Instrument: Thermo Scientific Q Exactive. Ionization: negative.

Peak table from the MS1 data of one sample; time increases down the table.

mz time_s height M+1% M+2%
83.001 165 7.1e4 - -
167.834 165 4.7e4 - -
120.987 165 4.2e4 - -
190.859 165 3.3e4 - -
189.858 166 3.7e4 - -
202.029 166 3.5e4 - -
127.015 167 3.3e4 - -
91.031 167 1.8e5 - -
218.006 167 7.2e4 - -
155.010 167 6.0e4 - -
89.051 168 9.5e4 - -
127.001 168 1.9e5 - -
164.140 168 4.7e4 - -
121.073 168 3.8e4 - -
218.208 168 3.6e4 - -
162.042 170 4.7e4 - -
187.042 170 3.3e4 - -
141.071 170 2.5e5 - -
138.860 170 8.9e4 - -
219.077 170 5.9e4 - -
133.031 170 5.5e4 - -
115.021 170 5.3e4 - -
157.871 170 5.2e4 - -
174.992 171 6.5e4 - -
235.974 171 3.8e4 - -
171.027 171 3.5e4 - -
223.020 171 3.3e5 - -
91.029 171 4.6e4 - -
103.025 171 3.7e4 - -
155.874 172 3.0e5 - -
157.872 172 1.0e5 - -
190.044 172 5.3e4 - -
182.922 173 5.1e4 - -
141.070 173 2.8e5 - -
136.862 173 1.3e5 - -
165.038 173 9.5e4 - -
305.023 173 5.6e4 - -
164.042 173 4.9e4 - -
314.946 173 4.6e4 - -
159.869 173 3.7e4 - -
120.035 173 3.2e4 - -
215.051 173 3.1e4 - -
104.021 174 3.0e5 - -
180.923 174 1.4e5 - -
91.031 174 1.2e5 - -
160.935 174 1.1e5 - -
183.102 174 8.3e4 - -
299.006 174 4.9e4 - -
121.072 174 4.6e4 - -
218.206 174 8.4e4 - -
164.984 174 3.9e4 - -
156.912 174 3.8e4 - -
137.991 175 4.2e4 - -
263.012 175 3.4e4 - -
88.040 176 1.6e5 - -
300.106 176 7.3e4 - -
130.135 176 5.7e4 - -
146.082 177 1.8e5 - -
283.972 177 6.9e4 - -
165.069 177 4.0e4 - -
159.939 177 3.9e4 - -
156.067 177 3.7e4 - -
255.981 177 3.4e4 - -
225.113 177 3.2e4 - -
246.075 177 3.4e5 12 -
175.025 177 3.0e5 - -
151.026 177 1.3e5 - -
285.086 177 9.0e4 - -
246.981 177 7.6e4 - -
234.976 177 7.1e4 - -
222.030 177 5.7e4 - -
249.049 177 5.3e4 - -
322.077 177 4.9e4 - -
437.214 177 4.0e4 - -
219.101 177 3.8e4 - -
118.066 177 3.8e4 - -
158.061 177 3.8e4 - -
303.029 177 3.5e4 - -
143.991 178 9.5e4 - -
165.056 178 5.6e4 - -
328.078 178 4.6e4 - -
83.050 178 3.6e4 - -
216.041 178 3.0e4 - -
142.066 178 3.0e4 - -
141.071 179 2.7e5 - -
144.045 179 1.1e5 - -
162.056 179 1.1e5 - -
116.051 179 8.9e4 - -
191.092 179 3.9e4 - -
155.108 179 3.3e4 - -
216.088 179 5.6e4 - -
151.051 179 3.7e4 - -
72.009 179 3.2e4 - -
80.917 179 3.1e4 - -
181.009 180 6.5e4 - -
204.970 180 6.1e4 - -
295.050 180 5.5e4 - -
315.145 180 3.3e4 - -
83.001 180 6.5e4 - -
143.915 180 6.3e4 - -
236.971 180 3.0e4 - -
341.076 181 3.8e4 - -
128.045 181 3.2e4 - -
216.099 182 1.1e5 - -
181.966 182 9.7e4 - -
133.051 182 5.0e4 - -
268.997 182 3.7e4 - -
79.957 182 3.3e5 - -
253.031 182 1.0e5 - -
208.985 183 3.2e5 - -
254.015 183 2.8e5 - -
137.061 183 3.4e4 - -
125.036 183 3.3e4 - -
123.946 183 3.0e4 - -
109.041 183 1.3e5 - -
322.069 183 1.1e5 - -
137.036 183 9.6e4 - -
288.013 183 3.4e4 - -
185.118 184 8.5e4 - -
180.981 184 4.8e4 - -
139.015 184 3.1e4 - -
131.084 185 6.0e4 - -
124.905 185 3.1e4 - -
229.144 185 3.0e4 - -
236.005 185 1.1e5 - -
112.041 185 1.1e5 - -
223.064 185 8.6e4 - -
167.021 185 7.3e4 - -
224.803 185 3.5e4 - -
144.075 185 3.0e4 - -
384.088 186 2.0e5 - -
74.024 186 1.6e5 - -
319.094 186 1.4e5 - -
259.073 186 1.2e5 - -
103.031 186 5.5e4 - -
133.014 186 4.6e4 - -
497.171 186 4.3e4 - -
215.067 186 4.2e4 - -
215.103 186 4.2e4 - -
227.092 186 3.3e4 - -
196.073 186 5.2e4 - -
156.030 186 4.7e4 - -
170.046 186 4.0e4 - -
179.035 186 4.0e4 - -
167.046 186 3.2e4 - -
189.077 187 2.1e5 - -
201.077 187 1.9e5 - -
105.019 187 1.5e5 - -
185.022 187 1.5e5 - -
173.057 187 1.4e5 - -
125.004 187 1.3e5 - -
173.093 187 9.5e4 - -
200.020 187 9.3e4 - -
143.035 187 8.6e4 - -
181.029 187 8.1e4 - -
179.056 187 7.8e4 - -
238.091 187 7.4e4 - -
149.045 187 7.0e4 - -
279.094 187 6.3e4 - -
199.061 187 6.0e4 - -
247.082 187 6.0e4 - -
185.045 187 5.5e4 - -
172.025 187 5.2e4 - -
250.039 187 4.8e4 - -
475.189 187 4.8e4 - -
217.035 187 4.2e4 - -
273.000 187 4.1e4 - -
307.140 187 3.9e4 - -
132.030 187 3.9e4 - -
250.068 187 3.6e4 - -
155.046 187 3.3e4 - -
245.139 187 3.2e4 - -
135.030 187 3.5e5 - -
187.061 187 3.3e5 - -
249.022 187 3.2e5 - -
171.066 187 2.8e5 - -
96.960 187 2.7e5 - -
71.013 187 2.5e5 - -
219.087 187 2.4e5 - -
125.007 187 2.3e5 - -
195.033 187 1.9e5 - -
184.958 187 1.5e5 - -
127.077 187 1.2e5 - -
233.103 187 1.1e5 - -
181.014 187 1.1e5 - -
278.070 187 1.0e5 - -
106.981 187 1.0e5 - -
209.049 187 1.0e5 - -
263.113 187 9.8e4 - -
201.040 187 9.6e4 - -
182.997 187 9.5e4 - -
349.080 187 9.4e4 - -
249.098 187 9.2e4 - -
207.956 187 9.0e4 - -
527.133 187 8.9e4 - -
360.071 187 8.6e4 - -
213.077 187 7.3e4 - -
168.981 187 6.9e4 - -
227.937 187 6.1e4 - -
81.953 187 5.7e4 - -
287.034 187 5.4e4 - -
299.092 187 5.2e4 - -
177.040 187 5.1e4 - -
149.061 187 5.0e4 - -
125.097 187 4.9e4 - -
247.118 187 4.8e4 - -
259.082 187 4.1e4 - -
127.051 187 3.9e4 - -
157.014 187 3.5e4 - -
215.129 187 3.2e4 - -
139.040 187 3.2e4 - -
252.055 188 2.8e5 - -
122.976 188 2.6e5 - -
238.039 188 2.4e5 - -
337.044 188 2.2e5 - -
265.083 188 1.8e5 - -
231.087 188 1.6e5 - -
350.109 188 1.6e5 - -
154.966 188 1.5e5 - -
203.092 188 1.2e5 - -
144.959 188 1.1e5 - -
181.017 188 1.1e5 - -
201.113 188 1.0e5 - -
215.056 188 1.0e5 - -
217.108 188 1.0e5 - -
221.066 188 9.0e4 - -
108.029 188 7.4e4 - -
238.088 188 7.4e4 - -
199.038 188 6.4e4 - -
229.071 188 6.3e4 - -
211.028 188 6.3e4 - -
235.082 188 6.2e4 - -
229.108 188 6.1e4 - -
182.046 188 6.1e4 - -
262.002 188 5.6e4 - -
231.081 188 5.2e4 - -
197.082 188 4.5e4 - -
276.054 188 4.4e4 - -
200.986 188 4.4e4 - -
418.000 188 4.3e4 - -
194.997 188 4.0e4 - -
126.020 188 3.8e4 - -
113.036 188 3.7e4 - -
287.113 188 3.5e4 - -
125.024 188 3.3e4 - -
143.071 189 3.5e5 - -
99.006 189 2.4e5 - -
114.936 189 2.4e5 - -
207.051 189 1.5e5 - -
217.072 189 1.1e5 - -
167.002 189 1.0e5 - -
203.056 189 9.9e4 - -
103.031 189 9.7e4 - -
80.965 189 8.8e4 - -
187.025 189 7.6e4 - -
191.056 189 7.3e4 - -
261.098 189 6.7e4 - -
239.023 189 5.4e4 - -
125.061 189 5.1e4 - -
273.098 189 4.5e4 - -
245.066 189 4.5e4 - -
233.066 189 4.3e4 - -
319.140 189 4.2e4 - -
230.103 189 3.8e4 - -
525.664 189 3.6e4 - -
225.022 189 3.6e4 - -
243.087 189 3.3e4 - -
173.082 189 3.2e5 10 -
124.991 189 9.6e4 - -
97.029 189 6.4e4 - -
349.038 189 4.4e4 - -
157.050 190 1.6e5 - -
210.008 190 6.3e4 - -
101.057 190 5.4e4 - -
141.092 190 4.4e4 - -
72.009 190 3.3e4 - -
145.070 190 1.8e5 - -
209.012 190 8.3e4 - -
165.040 190 7.3e4 - -
239.060 190 6.0e4 - -
166.018 190 5.5e4 - -
371.020 190 4.5e4 - -
137.987 190 3.2e4 - -
144.012 190 3.0e4 - -
76.970 191 8.0e4 - -
86.025 191 6.8e4 - -
199.134 191 6.1e4 - -
121.972 191 5.2e4 - -
96.977 191 3.8e4 - -
132.900 191 3.7e4 - -
164.000 191 3.6e4 - -
123.020 191 3.3e4 - -
96.045 192 3.4e5 - -
136.892 192 2.6e5 - -
175.061 192 2.5e5 - -
173.045 192 1.9e5 - -
94.030 192 1.5e5 - -
158.009 192 1.5e5 - -
82.041 192 8.5e4 - -
135.895 192 7.1e4 - -
166.996 192 6.1e4 - -
120.987 192 4.4e4 - -
115.921 192 3.8e4 - -
138.971 192 1.2e5 - -
83.001 192 6.8e4 - -
95.980 192 6.2e4 - -
391.197 192 3.1e4 - -
148.024 193 2.8e5 - -
430.390 193 8.2e4 - -
184.025 193 2.7e5 - -
114.936 193 2.3e5 - -
182.009 193 1.2e5 - -
297.243 193 7.7e4 - -
246.005 193 7.1e4 - -
269.212 193 6.6e4 - -
229.992 193 6.4e4 - -
292.011 193 5.4e4 - -
104.035 193 5.3e4 - -
96.009 193 3.0e4 - -
256.236 194 2.6e5 - -
281.248 194 1.0e5 - -
166.996 194 8.7e4 - -
114.020 194 8.6e4 - -
402.359 194 4.8e4 - -
255.197 194 3.5e4 - -
375.202 194 3.5e4 - -
227.129 194 3.4e4 - -
131.035 195 3.4e5 - -
253.086 195 2.8e5 - -
297.153 195 2.4e5 19 -
133.014 195 3.3e4 - -
284.267 195 1.6e5 - -
326.187 195 8.0e4 - -
301.217 195 7.6e4 - -
100.040 195 6.1e4 - -
242.078 195 5.6e4 - -
200.174 195 3.6e4 - -
223.028 195 3.6e4 - -
295.264 195 3.2e4 - -
258.921 195 3.1e4 - -
213.113 195 3.0e4 - -
202.072 196 6.9e4 - -
143.108 196 2.8e5 - -
82.030 196 1.4e5 - -
112.052 196 3.7e4 - -
405.213 196 3.5e4 - -
339.200 197 6.7e4 - -
118.014 197 4.0e4 - -
87.045 198 1.8e5 - -
117.929 198 5.0e4 - -
269.248 198 4.3e4 - -
118.030 198 3.1e4 - -
151.040 198 1.7e5 - -
131.084 198 1.5e5 - -
254.034 198 9.2e4 - -
205.160 198 5.5e4 - -
119.947 198 3.6e4 - -
250.145 198 3.4e4 - -
188.046 198 3.3e4 - -
254.090 198 3.2e4 - -
226.075 199 1.1e5 - -
198.954 199 6.1e4 - -
196.011 199 4.2e4 - -
126.056 199 1.7e5 - -
141.071 199 1.3e5 - -
299.201 199 7.5e4 - -
80.917 199 4.2e4 - -
163.076 199 3.2e4 - -
313.165 199 3.1e4 - -
156.998 200 9.3e4 - -
136.991 200 8.4e4 - -
128.072 201 3.0e5 - -
101.061 201 1.7e5 - -
114.936 203 2.0e5 - -
164.984 203 5.5e4 - -
158.127 203 3.8e4 - -
199.170 203 2.7e5 - -
348.087 203 8.7e4 - -
271.228 203 4.4e4 - -
362.106 203 3.9e4 - -
191.108 203 3.1e4 - -
78.919 204 3.5e4 - -
171.139 205 1.9e5 - -
227.202 205 1.0e5 - -
213.094 205 4.6e4 - -
123.045 205 3.6e4 - -
170.082 205 3.3e4 - -
131.071 205 1.3e5 - -
194.906 205 1.0e5 - -
83.001 206 5.7e4 - -
206.942 206 4.9e4 - -
177.092 206 4.0e4 - -
140.964 207 1.4e5 - -
123.964 207 1.1e5 - -
156.001 208 1.4e5 - -
157.006 208 3.9e4 - -
106.041 209 1.2e5 - -
230.047 209 9.0e4 - -
83.050 210 3.6e4 - -
213.186 211 5.3e4 - -
